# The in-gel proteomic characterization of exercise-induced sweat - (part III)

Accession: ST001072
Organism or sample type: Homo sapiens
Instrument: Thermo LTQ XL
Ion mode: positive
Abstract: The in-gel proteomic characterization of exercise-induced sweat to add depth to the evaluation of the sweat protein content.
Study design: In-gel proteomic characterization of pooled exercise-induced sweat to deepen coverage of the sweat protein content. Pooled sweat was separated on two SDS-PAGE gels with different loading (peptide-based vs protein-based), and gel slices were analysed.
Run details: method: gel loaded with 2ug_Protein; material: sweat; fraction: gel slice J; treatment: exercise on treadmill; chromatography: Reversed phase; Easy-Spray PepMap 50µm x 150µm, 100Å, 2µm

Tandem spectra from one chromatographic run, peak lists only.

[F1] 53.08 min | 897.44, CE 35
Product m/z,height
798.52,999
869.58,349
669.55,326
880.64,33
879.55,26

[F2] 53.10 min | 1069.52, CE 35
Product m/z,height
1041.66,999
1025.55,712
1051.60,623
669.40,315
997.67,200
998.76,146
1052.63,123
798.62,72
980.68,69
1023.70,48
954.59,45
1034.65,43
1039.63,34
940.88,31

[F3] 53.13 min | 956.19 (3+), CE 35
Product m/z,height
941.31,999
937.67,993
387.32,919
934.86,723
913.05,674
938.51,674
914.02,593
944.58,480
1255.65,473
929.23,423
935.71,422
670.45,398
942.26,354
569.30,335

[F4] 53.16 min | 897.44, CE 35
Product m/z,height
798.53,999
869.53,338
669.42,317
879.62,27
880.62,26

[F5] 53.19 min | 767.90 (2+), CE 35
Product m/z,height
674.77,999
1006.69,719
759.21,645
893.64,532
636.47,443
673.94,403
1236.74,383
747.42,351
1289.70,310
1007.78,309
619.12,304
682.99,299
1388.83,268
1135.71,265

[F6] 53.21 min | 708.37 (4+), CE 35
Product m/z,height
831.76,999
775.01,667
641.45,573
881.35,525
584.93,504
895.44,504
967.41,479
677.06,453
690.24,439
740.07,407
739.45,360
775.82,339
535.47,336
667.92,230

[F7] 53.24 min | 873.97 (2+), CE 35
Product m/z,height
1236.76,999
768.39,959
765.50,715
732.75,685
1006.66,637
1364.81,576
636.48,528
1237.72,419
1135.71,390
674.36,386
723.64,360
855.73,344
1501.84,320
1347.77,316

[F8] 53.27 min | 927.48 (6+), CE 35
Product m/z,height
1201.41,999
903.96,896
1154.78,890
1037.63,834
1157.85,631
894.52,604
758.58,578
1144.39,563
1192.28,558
1065.26,557
1179.68,535
1038.68,535
900.30,519
968.38,481

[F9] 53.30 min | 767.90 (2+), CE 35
Product m/z,height
674.58,999
1006.65,833
893.50,736
673.96,606
636.53,525
683.17,514
1236.83,507
1289.73,479
747.44,365
1388.73,310
1135.72,310
749.77,293
759.14,256
665.65,249

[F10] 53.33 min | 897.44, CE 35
Product m/z,height
798.48,999
869.59,342
669.45,321
880.62,27
879.78,23

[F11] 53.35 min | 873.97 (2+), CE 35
Product m/z,height
768.19,999
1236.78,889
732.73,667
1006.73,625
765.43,554
636.41,467
1364.76,444
674.24,348
1135.72,347
856.56,315
893.50,296
1501.77,292
1347.86,283
1237.92,269

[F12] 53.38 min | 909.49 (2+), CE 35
Product m/z,height
1236.78,999
893.57,694
765.47,647
1364.80,595
1006.66,581
1347.82,558
1039.71,549
825.27,542
1038.72,494
824.64,492
636.34,468
1135.68,450
1237.81,426
768.34,411

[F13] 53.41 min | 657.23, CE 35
Product m/z,height
366.31,999
639.29,622
638.33,504
203.97,460
365.70,224
292.04,221
543.01,216
636.14,201
613.13,187
597.89,184
612.31,155
571.64,146
640.35,125
274.23,121

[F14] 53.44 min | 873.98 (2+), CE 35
Product m/z,height
768.04,999
1236.75,982
1006.68,666
765.55,626
732.69,605
1364.90,502
1135.69,463
893.64,414
636.48,413
1347.84,369
1237.80,334
674.59,325
824.95,296
768.74,289

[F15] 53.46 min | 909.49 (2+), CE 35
Product m/z,height
1236.71,999
893.64,769
765.44,744
1364.76,664
1006.69,603
1347.77,581
636.39,558
1237.79,552
824.60,539
1039.73,517
1135.73,493
1038.66,446
767.98,444
1463.86,422

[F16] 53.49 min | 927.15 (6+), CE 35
Product m/z,height
903.93,999
894.37,849
1201.58,799
957.63,676
1037.72,671
1196.84,657
1154.93,555
1138.39,545
1144.28,530
968.42,525
1038.71,515
1192.38,499
758.48,494
895.30,475

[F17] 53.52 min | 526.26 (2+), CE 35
Product m/z,height
517.30,999
497.29,901
952.50,834
508.23,740
343.22,532
509.29,502
414.28,492
481.81,417
476.75,401
490.96,396
507.41,368
512.37,365
467.82,327
466.93,320

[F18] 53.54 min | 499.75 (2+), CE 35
Product m/z,height
491.01,999
669.51,516
482.20,478
798.54,395
444.25,291
787.52,254
312.16,242
481.21,230
485.79,223
343.27,196
543.38,151
456.30,134
899.52,124
399.70,112

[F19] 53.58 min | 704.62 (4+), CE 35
Product m/z,height
768.21,999
824.76,907
874.33,611
732.47,508
585.05,450
677.06,425
641.26,379
890.77,357
960.38,319
535.65,249
733.10,240
526.30,236
576.07,219
857.69,215

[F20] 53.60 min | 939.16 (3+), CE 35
Product m/z,height
1236.72,999
1237.66,754
1451.86,717
1168.75,701
669.51,641
893.53,589
1352.85,578
1281.78,541
1090.96,538
585.09,521
765.48,480
1069.74,458
1075.04,431
1006.65,431

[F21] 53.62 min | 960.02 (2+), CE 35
Product m/z,height
1236.86,999
945.04,992
938.90,912
1364.87,770
938.04,652
1463.88,611
1347.78,510
1006.67,462
824.71,455
765.56,431
1135.68,407
1260.35,393
1535.04,354
1346.78,353

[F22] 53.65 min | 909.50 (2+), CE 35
Product m/z,height
1038.71,999
1037.68,639
1236.76,425
1364.81,392
824.76,370
1006.65,323
765.49,254
1039.72,239
893.68,229
732.57,227
767.87,223
1347.80,211
1135.61,210
761.46,203

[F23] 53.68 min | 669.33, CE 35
Product m/z,height
597.54,999
343.25,299
652.49,274
466.27,197
571.43,190
554.45,165
327.24,152
641.58,130
651.63,125
639.40,98
624.40,96
326.35,75
650.83,67
625.43,60

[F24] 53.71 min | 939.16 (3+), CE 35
Product m/z,height
1236.99,999
1168.79,772
1451.91,676
669.38,672
1091.00,588
1352.90,574
1237.95,559
1281.80,510
893.62,497
765.44,491
1074.88,479
585.15,460
1069.73,385
677.16,358

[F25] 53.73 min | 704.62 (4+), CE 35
Product m/z,height
768.23,999
824.76,833
732.73,740
874.32,708
585.01,409
890.72,370
641.68,329
676.99,321
526.53,297
535.55,262
857.68,237
576.07,174
960.12,173
640.71,146

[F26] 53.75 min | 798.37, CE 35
Product m/z,height
669.42,999
770.59,239
781.58,113
780.69,100
753.45,42
343.21,34
651.44,31
726.43,29
597.60,26
779.96,23
456.36,23
571.52,22

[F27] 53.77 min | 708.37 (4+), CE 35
Product m/z,height
775.24,999
739.74,897
895.48,793
677.15,762
831.60,626
585.03,600
832.36,596
881.08,569
881.86,518
690.23,474
641.58,462
862.39,410
668.18,375
967.41,346

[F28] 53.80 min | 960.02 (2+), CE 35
Product m/z,height
1236.79,999
938.29,905
1364.85,903
944.83,807
1463.83,701
939.30,635
824.60,583
893.50,562
945.57,529
765.50,508
1006.63,469
916.76,456
1347.03,437
1135.74,433

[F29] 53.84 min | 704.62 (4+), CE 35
Product m/z,height
768.29,999
874.35,749
732.49,580
677.18,529
824.56,474
890.78,470
585.12,445
641.67,351
825.21,337
526.52,287
733.12,266
909.81,232
535.31,225
960.08,221

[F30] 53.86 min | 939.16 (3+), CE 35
Product m/z,height
1237.67,999
1236.73,995
1168.69,929
1451.89,910
1091.11,878
669.51,797
1281.77,696
1352.89,683
1074.90,598
1069.68,572
585.07,570
1170.98,505
1452.98,504
893.70,499
